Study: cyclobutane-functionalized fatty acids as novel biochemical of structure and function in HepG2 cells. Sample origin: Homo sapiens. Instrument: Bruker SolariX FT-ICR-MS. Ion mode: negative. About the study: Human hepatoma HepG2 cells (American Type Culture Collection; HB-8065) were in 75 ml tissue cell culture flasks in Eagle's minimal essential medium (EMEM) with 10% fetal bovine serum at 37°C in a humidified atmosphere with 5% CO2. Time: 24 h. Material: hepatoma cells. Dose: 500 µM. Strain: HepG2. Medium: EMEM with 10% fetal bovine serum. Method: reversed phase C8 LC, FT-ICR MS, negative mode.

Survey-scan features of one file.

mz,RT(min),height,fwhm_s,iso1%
981.099,49.04,1.2e5,13,-
882.598,49.05,1.3e5,18,-
223.036,49.07,6.1e4,15,-
855.572,49.14,1.0e5,7,-
750.512,49.19,1.1e5,12,-
768.538,49.31,1.1e5,15,-
870.523,49.32,7.5e4,20,-
1451.930,49.35,1.2e5,11,-
1400.907,49.35,9.2e4,5,-
855.572,49.41,1.1e5,9,-
1454.949,49.56,1.0e5,13,-
899.557,49.58,8.4e4,15,-
847.560,49.66,1.4e5,22,-
830.550,49.73,1.0e5,6,-
855.572,49.84,8.0e4,7,-
878.568,49.90,1.2e5,18,-
830.550,49.90,1.1e5,9,-
459.197,49.95,1.0e5,7,-
858.654,49.96,1.0e5,9,-
830.592,50.04,1.0e5,12,-
276.875,50.04,8.3e4,137,-
1453.945,50.07,1.2e5,7,-
768.537,50.08,1.2e5,9,-
459.196,50.14,7.1e4,7,-
858.655,50.17,1.2e5,11,-
878.567,50.32,1.4e5,8,-
847.560,50.32,1.3e5,35,-
882.599,50.35,1.2e5,15,-
768.536,50.37,9.4e4,12,-
899.558,50.43,1.0e5,7,-
276.875,50.46,7.5e4,16,-
858.654,50.56,1.0e5,13,-
882.599,50.80,7.7e4,10,-
459.196,50.87,1.0e5,8,-
742.523,50.92,1.3e5,34,-
981.099,50.96,1.2e5,6,-
769.540,51.08,8.8e4,6,-
1401.917,51.10,9.0e4,10,-
883.603,51.13,7.6e4,4,-
880.583,51.16,8.8e4,8,-
778.532,51.17,1.3e5,39,-
874.555,51.23,1.3e5,40,-
774.510,51.23,1.1e5,10,-
751.515,51.26,1.2e5,34,-
267.531,51.26,7.1e4,10,-
223.036,51.26,6.4e4,22,-
790.542,51.28,9.5e4,9,-
845.514,51.31,1.1e5,29,-
964.522,51.32,1.2e5,13,-
897.542,51.32,1.2e5,16,-
880.582,51.34,9.5e4,8,-
276.204,51.34,9.1e4,43,-
924.570,51.37,9.9e4,10,-
831.638,51.38,1.4e5,28,-
258.858,51.38,6.7e4,9,-
826.540,51.41,1.1e5,27,-
871.527,51.43,9.4e4,7,-
804.545,51.44,1.3e5,6,-
814.539,51.47,7.8e4,13,-
790.541,51.49,1.3e5,20,-
268.875,51.49,7.0e4,13,-
804.559,51.52,1.2e5,17,-
883.602,51.53,1.2e5,5,-
671.080,51.56,1.1e5,7,-
748.552,51.59,9.6e4,13,-
669.058,51.62,1.1e5,6,-
982.101,51.62,1.0e5,5,-
828.085,51.65,1.2e5,17,-
223.036,51.68,8.7e4,50,-
651.388,51.71,6.8e4,8,-
803.609,51.76,1.2e5,33,-
669.086,51.79,8.9e4,19,-
456.802,51.83,8.0e4,6,-
272.006,51.88,8.2e4,13,-
275.047,51.89,6.3e4,5,-
456.803,52.06,5.7e4,8,-
669.086,52.25,7.6e4,6,-
223.036,52.70,6.4e4,33,-
651.424,52.77,8.7e4,5,-
981.099,52.83,1.2e5,45,-
651.905,53.38,7.1e4,6,-
828.082,53.59,8.0e4,6,-
223.036,53.67,5.8e4,18,-
650.964,53.83,7.6e4,10,-
981.099,54.01,1.3e5,57,-
223.036,54.36,5.6e4,10,-
650.395,54.52,6.8e4,5,-
981.099,54.59,1.2e5,9,-
650.853,54.61,9.4e4,7,-
651.326,54.61,6.6e4,6,-
981.099,54.80,9.9e4,7,-
223.036,54.82,5.9e4,6,-
223.036,55.15,6.7e4,18,-
669.086,55.16,8.6e4,5,-
981.099,55.51,1.3e5,11,-
223.036,55.58,5.9e4,9,-
981.099,55.85,1.3e5,21,-
650.795,56.22,6.9e4,7,-
981.099,56.57,9.8e4,14,-
669.086,56.70,8.0e4,5,-
981.100,56.80,1.2e5,9,-
223.036,57.10,6.2e4,13,-
275.047,57.27,5.2e4,10,-
223.036,57.45,6.1e4,7,-
981.099,57.69,1.3e5,55,-
651.280,57.88,7.3e4,6,-
223.036,57.90,5.9e4,13,-
223.036,58.19,5.1e4,5,-
981.101,58.55,1.0e5,15,-
223.036,58.61,6.0e4,19,-
981.099,59.52,1.1e5,22,-
